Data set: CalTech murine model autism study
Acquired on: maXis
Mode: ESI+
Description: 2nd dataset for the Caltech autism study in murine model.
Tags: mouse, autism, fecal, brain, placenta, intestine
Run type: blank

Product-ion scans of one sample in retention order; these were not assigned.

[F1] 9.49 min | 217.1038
"Peak m/z","Abundance"
"133.891","71"
"133.923","101"
"133.970","66"
"135.925","123"
"136.884","44"
"140.997","79"
"146.996","60"
"151.938","58"
"152.972","121"
"153.938","71"
"154.094","66"
"155.961","66"
"161.075","60"
"172.080","66"
"174.897","55"
"174.949","68"
"174.992","63"
"176.026","58"
"176.948","110"
"176.971","47"
"182.976","60"
"184.951","52"
"193.974","44"
"210.980","60"
"217.104","1000"

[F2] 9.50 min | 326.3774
"Peak m/z","Abundance"
"80.948","76"
"95.021","47"
"97.102","82"
"115.965","41"
"129.064","108"
"149.129","63"
"186.200","133"
"197.067","57"
"227.118","73"
"233.869","95"
"233.896","114"
"234.202","66"
"238.875","54"
"253.119","117"
"253.850","73"
"260.893","73"
"261.892","79"
"262.905","139"
"263.224","95"
"263.887","120"
"265.011","76"
"265.259","44"
"267.063","47"
"280.954","70"
"282.948","76"
"283.984","79"
"284.292","73"
"284.906","111"
"284.942","70"
"285.114","38"
"286.936","133"
"289.069","35"
"303.060","104"
"304.895","51"
"320.912","47"
"326.373","1000"

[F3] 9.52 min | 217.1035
"Peak m/z","Abundance"
"80.948","77"
"97.991","75"
"98.987","70"
"132.964","89"
"133.929","171"
"135.097","36"
"135.900","43"
"135.927","133"
"151.936","75"
"151.978","75"
"158.010","39"
"158.991","39"
"160.018","77"
"167.968","84"
"173.984","51"
"174.942","53"
"175.960","84"
"176.972","41"
"182.083","60"
"182.111","60"
"191.973","46"
"192.017","72"
"192.909","152"
"192.965","46"
"193.004","65"
"197.911","55"
"211.986","48"
"214.029","36"
"217.102","1000"

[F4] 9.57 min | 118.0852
"Peak m/z","Abundance"
"98.975","63"
"104.017","101"
"107.021","96"
"111.969","33"
"118.084","1000"

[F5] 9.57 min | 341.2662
"Peak m/z","Abundance"
"79.019","113"
"105.030","99"
"132.986","118"
"158.907","137"
"162.905","52"
"167.083","137"
"169.062","90"
"175.041","90"
"184.879","85"
"192.907","109"
"197.997","94"
"209.936","127"
"209.975","132"
"214.884","165"
"218.927","132"
"219.110","132"
"225.043","123"
"234.901","104"
"240.231","203"
"246.996","118"
"248.832","141"
"270.274","66"
"275.868","113"
"277.907","104"
"279.267","85"
"295.911","52"
"299.231","71"
"300.046","165"
"300.807","109"
"312.809","141"
"315.040","203"
"318.896","66"
"321.161","118"
"334.826","61"
"339.391","80"
"341.267","1000"

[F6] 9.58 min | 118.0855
"Peak m/z","Abundance"
"116.971","102"
"117.045","60"
"117.963","183"
"118.065","104"
"118.085","1000"

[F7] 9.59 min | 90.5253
"Peak m/z","Abundance"
"79.000","123"
"79.017","325"
"87.005","1000"
"88.003","296"
"88.023","571"

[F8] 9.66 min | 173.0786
"Peak m/z","Abundance"
"103.976","141"
"109.966","51"
"111.985","62"
"112.956","105"
"113.030","86"
"120.998","109"
"126.054","137"
"130.059","90"
"131.927","168"
"133.932","70"
"136.981","70"
"148.999","66"
"149.936","238"
"167.957","105"
"169.950","184"
"173.079","1000"

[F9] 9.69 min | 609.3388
"Peak m/z","Abundance"
"80.945","56"
"81.030","49"
"86.098","60"
"170.949","62"
"180.986","58"
"184.068","205"
"312.850","67"
"336.959","51"
"349.008","60"
"365.160","49"
"378.733","49"
"380.993","71"
"385.194","74"
"387.751","49"
"425.299","60"
"426.316","71"
"428.474","58"
"434.131","56"
"441.955","65"
"442.823","51"
"453.398","60"
"468.865","49"
"477.160","62"
"504.739","51"
"515.937","71"
"529.085","51"
"538.714","58"
"559.121","65"
"559.928","54"
"561.285","62"
"562.985","54"
"565.918","62"
"572.985","54"
"592.320","54"
"607.698","58"
"609.340","1000"

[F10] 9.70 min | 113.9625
"Peak m/z","Abundance"
"84.045","79"
"90.948","232"
"103.940","104"
"111.003","137"
"113.964","1000"

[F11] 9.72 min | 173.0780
"Peak m/z","Abundance"
"83.023","56"
"84.936","117"
"113.964","77"
"129.051","77"
"131.930","204"
"132.959","83"
"133.917","49"
"142.955","80"
"149.960","262"
"150.015","89"
"150.964","43"
"153.961","93"
"156.105","102"
"163.961","93"
"173.080","1000"

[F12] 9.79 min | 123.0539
"Peak m/z","Abundance"
"78.035","24"
"80.052","16"
"83.059","22"
"97.028","21"
"113.964","25"
"123.054","1000"

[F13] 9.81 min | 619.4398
"Peak m/z","Abundance"
"184.074","36"
"227.791","39"
"245.936","33"
"252.198","35"
"301.223","35"
"304.946","29"
"315.065","42"
"336.829","32"
"346.804","32"
"346.903","33"
"367.307","32"
"413.710","39"
"415.224","29"
"429.666","29"
"444.818","29"
"446.837","49"
"460.667","38"
"484.064","40"
"502.795","45"
"504.418","46"
"528.026","31"
"532.716","31"
"540.727","33"
"540.847","32"
"542.751","33"
"558.008","32"
"571.700","45"
"579.977","50"
"580.021","31"
"583.315","33"
"595.502","32"
"600.307","32"
"602.025","46"
"615.483","45"
"616.501","84"
"619.438","1000"

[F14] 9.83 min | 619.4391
"Peak m/z","Abundance"
"104.107","62"
"112.989","54"
"151.002","69"
"184.067","54"
"194.051","56"
"250.952","47"
"316.936","43"
"320.945","47"
"332.933","54"
"333.942","43"
"343.763","43"
"356.281","43"
"378.856","58"
"379.964","54"
"383.160","45"
"384.926","60"
"399.947","69"
"408.068","43"
"416.246","54"
"417.252","52"
"452.893","73"
"465.890","45"
"469.164","49"
"470.556","43"
"478.918","52"
"495.778","69"
"524.926","75"
"534.007","49"
"539.998","67"
"571.871","62"
"584.808","49"
"585.788","49"
"597.083","62"
"602.381","54"
"614.361","45"
"619.440","1000"

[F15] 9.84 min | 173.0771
"Peak m/z","Abundance"
"102.947","103"
"130.933","91"
"130.991","124"
"131.934","50"
"131.949","66"
"132.886","107"
"132.955","95"
"153.965","132"
"167.953","99"
"173.077","1000"

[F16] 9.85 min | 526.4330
"Peak m/z","Abundance"
"89.061","128"
"104.109","65"
"133.064","76"
"133.084","292"
"135.001","136"
"152.100","68"
"198.914","63"
"221.138","84"
"221.994","79"
"226.967","147"
"236.114","74"
"239.145","68"
"241.777","76"
"242.136","101"
"275.018","82"
"301.260","101"
"304.953","60"
"320.966","90"
"327.198","1000"
"329.156","63"
"342.783","74"
"353.749","63"
"366.941","76"
"374.994","60"
"382.912","60"
"396.937","65"
"411.020","76"
"416.790","60"
"422.759","65"
"443.144","90"
"456.458","68"
"480.279","65"
"485.179","65"
"509.396","147"
"519.795","144"
"526.431","774"

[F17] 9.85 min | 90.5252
"Peak m/z","Abundance"
"77.999","424"
"79.000","471"
"87.003","1000"
"88.005","424"
"88.024","376"

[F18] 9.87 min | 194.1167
"Peak m/z","Abundance"
"118.941","101"
"125.962","68"
"134.955","59"
"135.044","423"
"136.006","65"
"143.057","121"
"152.941","130"
"154.965","47"
"154.985","112"
"161.967","35"
"171.947","104"
"175.116","68"
"190.987","68"
"194.115","1000"

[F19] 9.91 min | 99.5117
"Peak m/z","Abundance"
"81.094","483"
"87.004","908"
"88.004","977"
"97.010","1000"

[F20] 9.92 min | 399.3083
"Peak m/z","Abundance"
"80.948","36"
"114.922","56"
"117.995","50"
"121.963","49"
"125.031","36"
"184.077","62"
"204.948","36"
"220.882","30"
"248.827","41"
"266.844","41"
"270.856","64"
"270.982","36"
"281.898","45"
"283.806","30"
"293.832","41"
"294.099","64"
"296.306","54"
"299.161","34"
"304.926","36"
"311.298","36"
"316.990","37"
"331.215","60"
"333.819","84"
"336.867","49"
"339.217","43"
"340.008","32"
"340.895","60"
"354.843","34"
"370.717","54"
"374.902","50"
"376.004","45"
"377.021","36"
"377.831","77"
"379.321","71"
"395.743","32"
"399.305","1000"

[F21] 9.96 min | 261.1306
"Peak m/z","Abundance"
"89.058","89"
"97.992","63"
"136.929","106"
"154.087","89"
"161.187","99"
"164.143","109"
"173.984","73"
"206.120","129"
"207.124","46"
"219.993","79"
"233.086","139"
"235.166","99"
"248.939","119"
"254.978","49"
"256.107","99"
"261.131","1000"

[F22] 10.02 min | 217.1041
"Peak m/z","Abundance"
"123.121","61"
"133.928","122"
"161.981","49"
"174.828","51"
"174.886","51"
"174.918","54"
"174.952","127"
"176.015","110"
"176.056","44"
"176.951","44"
"183.779","68"
"192.080","64"
"192.968","51"
"194.984","39"
"202.142","73"
"203.877","49"
"210.919","93"
"217.103","1000"

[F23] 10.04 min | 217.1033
"Peak m/z","Abundance"
"80.946","55"
"98.977","51"
"115.946","45"
"133.930","175"
"135.925","35"
"148.933","37"
"151.939","130"
"156.890","37"
"158.014","51"
"163.799","100"
"171.945","51"
"174.954","161"
"176.935","49"
"192.978","43"
"193.098","57"
"198.902","51"
"212.893","37"
"217.102","1000"

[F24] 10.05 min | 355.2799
"Peak m/z","Abundance"
"80.943","123"
"95.083","59"
"103.075","47"
"116.968","97"
"125.027","144"
"140.891","131"
"184.986","55"
"204.927","81"
"210.092","97"
"221.870","127"
"224.118","59"
"227.059","68"
"237.977","89"
"240.967","72"
"245.952","85"
"270.876","85"
"272.836","102"
"279.191","55"
"282.274","81"
"283.089","85"
"287.965","81"
"291.868","85"
"310.847","106"
"312.790","93"
"321.916","153"
"323.101","110"
"331.305","517"
"331.808","85"
"333.917","89"
"333.957","102"
"334.913","148"
"339.201","89"
"353.222","148"
"353.295","165"
"355.280","1000"

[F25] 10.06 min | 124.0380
"Peak m/z","Abundance"
"80.046","101"
"82.065","20"
"97.071","23"
"113.963","21"
"115.964","34"
"116.972","22"
"124.038","1000"

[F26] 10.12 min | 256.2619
"Peak m/z","Abundance"
"82.944","95"
"88.072","103"
"109.100","121"
"132.959","241"
"152.977","103"
"159.079","95"
"173.961","103"
"179.106","82"
"188.048","103"
"192.908","91"
"192.963","116"
"197.017","60"
"205.926","95"
"208.887","108"
"209.981","99"
"212.869","56"
"212.943","56"
"213.234","99"
"217.016","95"
"217.957","116"
"221.222","52"
"225.894","82"
"231.906","91"
"232.993","60"
"234.843","134"
"256.258","1000"

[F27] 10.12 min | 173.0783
"Peak m/z","Abundance"
"108.961","93"
"129.037","112"
"130.061","180"
"130.936","53"
"131.931","96"
"136.113","68"
"142.948","93"
"149.937","84"
"149.953","81"
"150.010","68"
"151.933","143"
"156.897","143"
"167.946","71"
"173.075","1000"

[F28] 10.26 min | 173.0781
"Peak m/z","Abundance"
"116.000","76"
"129.956","58"
"130.061","41"
"130.930","161"
"130.964","72"
"131.930","82"
"145.098","69"
"153.953","86"
"155.904","76"
"173.077","1000"

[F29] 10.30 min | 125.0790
"Peak m/z","Abundance"
"81.050","1000"
"84.957","1000"
"102.955","633"
"115.970","800"

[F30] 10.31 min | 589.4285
"Peak m/z","Abundance"
"145.103","38"
"146.912","54"
"187.983","46"
"207.099","69"
"221.996","48"
"231.822","50"
"264.171","65"
"312.876","71"
"321.219","42"
"327.988","59"
"350.903","36"
"354.740","36"
"365.088","42"
"372.224","36"
"393.037","77"
"400.681","63"
"405.176","38"
"406.910","54"
"422.733","71"
"433.144","50"
"443.279","50"
"453.095","36"
"461.089","50"
"470.721","36"
"490.354","40"
"499.260","42"
"513.376","50"
"518.842","40"
"524.167","48"
"528.376","42"
"531.280","46"
"531.993","63"
"542.323","79"
"587.754","40"
"587.917","40"
"589.432","1000"

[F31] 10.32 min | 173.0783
"Peak m/z","Abundance"
"126.962","75"
"130.063","110"
"133.933","100"
"149.968","100"
"150.967","85"
"151.941","171"
"156.094","75"
"159.007","78"
"166.046","96"
"173.078","1000"

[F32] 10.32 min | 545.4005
"Peak m/z","Abundance"
"80.955","45"
"99.079","36"
"133.086","42"
"136.926","39"
"140.030","45"
"142.957","42"
"172.000","39"
"184.889","54"
"186.123","36"
"186.873","36"
"206.995","47"
"208.951","35"
"229.952","33"
"306.923","41"
"313.199","41"
"318.859","36"
"330.818","36"
"372.085","38"
"377.970","36"
"390.249","33"
"409.078","57"
"410.041","44"
"442.853","50"
"448.334","36"
"457.208","32"
"480.237","36"
"492.799","32"
"498.480","38"
"499.811","41"
"505.344","92"
"523.212","39"
"525.422","38"
"535.787","41"
"543.158","32"
"543.571","35"
"545.408","1000"

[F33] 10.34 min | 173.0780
"Peak m/z","Abundance"
"102.034","154"
"113.086","109"
"115.964","77"
"132.890","112"
"133.927","39"
"148.944","74"
"149.940","67"
"149.961","63"
"150.041","116"
"171.011","56"
"173.079","1000"

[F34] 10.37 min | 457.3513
"Peak m/z","Abundance"
"86.095","25"
"119.957","19"
"128.953","36"
"145.116","30"
"169.127","33"
"173.020","33"
"190.833","23"
"214.958","27"
"221.066","26"
"253.113","48"
"263.239","19"
"272.805","31"
"284.818","22"
"287.937","30"
"315.019","30"
"316.868","32"
"332.258","32"
"336.957","22"
"340.232","26"
"358.936","18"
"369.028","18"
"370.241","24"
"381.872","22"
"395.315","28"
"398.225","23"
"410.793","23"
"413.755","39"
"413.790","30"
"431.810","18"
"434.850","23"
"437.048","18"
"437.768","19"
"455.219","26"
"455.303","24"
"455.360","18"
"457.350","1000"

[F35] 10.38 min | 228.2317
"Peak m/z","Abundance"
"97.099","89"
"98.975","72"
"119.963","89"
"125.991","113"
"139.989","75"
"149.081","79"
"154.893","79"
"158.965","82"
"166.983","82"
"176.973","58"
"181.973","79"
"184.209","51"
"187.024","65"
"187.092","75"
"191.176","75"
"191.989","62"
"204.016","123"
"204.982","113"
"215.972","41"
"224.941","99"
"228.233","1000"

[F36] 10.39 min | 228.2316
"Peak m/z","Abundance"
"83.087","69"
"130.090","76"
"145.946","38"
"159.968","57"
"163.942","46"
"186.999","103"
"187.985","82"
"201.128","40"
"204.023","40"
"210.198","61"
"210.987","63"
"212.086","48"
"220.961","50"
"228.231","1000"

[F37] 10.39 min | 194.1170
"Peak m/z","Abundance"
"89.058","107"
"131.001","57"
"135.000","130"
"135.043","260"
"135.966","153"
"140.003","99"
"140.904","145"
"169.957","76"
"175.940","42"
"176.084","69"
"188.958","61"
"190.960","168"
"194.115","1000"

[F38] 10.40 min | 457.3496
"Peak m/z","Abundance"
"123.990","83"
"156.889","86"
"196.942","55"
"198.857","79"
"243.126","59"
"251.910","65"
"259.894","55"
"260.785","55"
"262.311","69"
"262.838","83"
"265.251","103"
"279.970","76"
"286.781","79"
"288.943","72"
"296.870","114"
"320.804","55"
"340.233","72"
"346.816","76"
"358.725","86"
"365.847","97"
"373.026","83"
"386.826","62"
"393.240","65"
"394.891","55"
"396.736","93"
"399.050","72"
"399.901","83"
"403.315","90"
"404.857","59"
"408.880","69"
"410.834","72"
"410.984","62"
"414.833","69"
"436.859","79"
"455.166","76"
"457.353","1000"

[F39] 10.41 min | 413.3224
"Peak m/z","Abundance"
"91.056","122"
"128.951","74"
"173.014","78"
"199.854","81"
"200.858","54"
"203.015","78"
"205.121","71"
"209.857","64"
"217.901","78"
"224.860","88"
"228.949","68"
"267.267","61"
"273.093","68"
"275.850","68"
"275.871","68"
"316.811","54"
"318.841","91"
"328.885","84"
"334.800","81"
"338.204","64"
"340.189","78"
"350.991","54"
"354.756","71"
"357.223","61"
"359.849","84"
"362.076","84"
"362.714","64"
"364.886","68"
"370.160","64"
"374.141","81"
"374.737","54"
"379.143","68"
"388.211","101"
"401.775","51"
"411.423","84"
"413.324","1000"

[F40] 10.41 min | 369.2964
"Peak m/z","Abundance"
"80.949","47"
"113.061","53"
"113.105","43"
"141.069","31"
"163.148","65"
"175.034","43"
"186.074","47"
"186.976","55"
"212.961","61"
"216.918","51"
"218.008","63"
"227.010","65"
"243.932","61"
"246.965","51"
"251.911","47"
"280.953","69"
"287.842","37"
"300.996","61"
"304.893","51"
"304.984","37"
"322.692","33"
"322.874","24"
"324.328","47"
"328.388","79"
"331.259","43"
"333.000","26"
"335.270","53"
"355.069","37"
"367.186","89"
"367.281","24"
"369.294","1000"
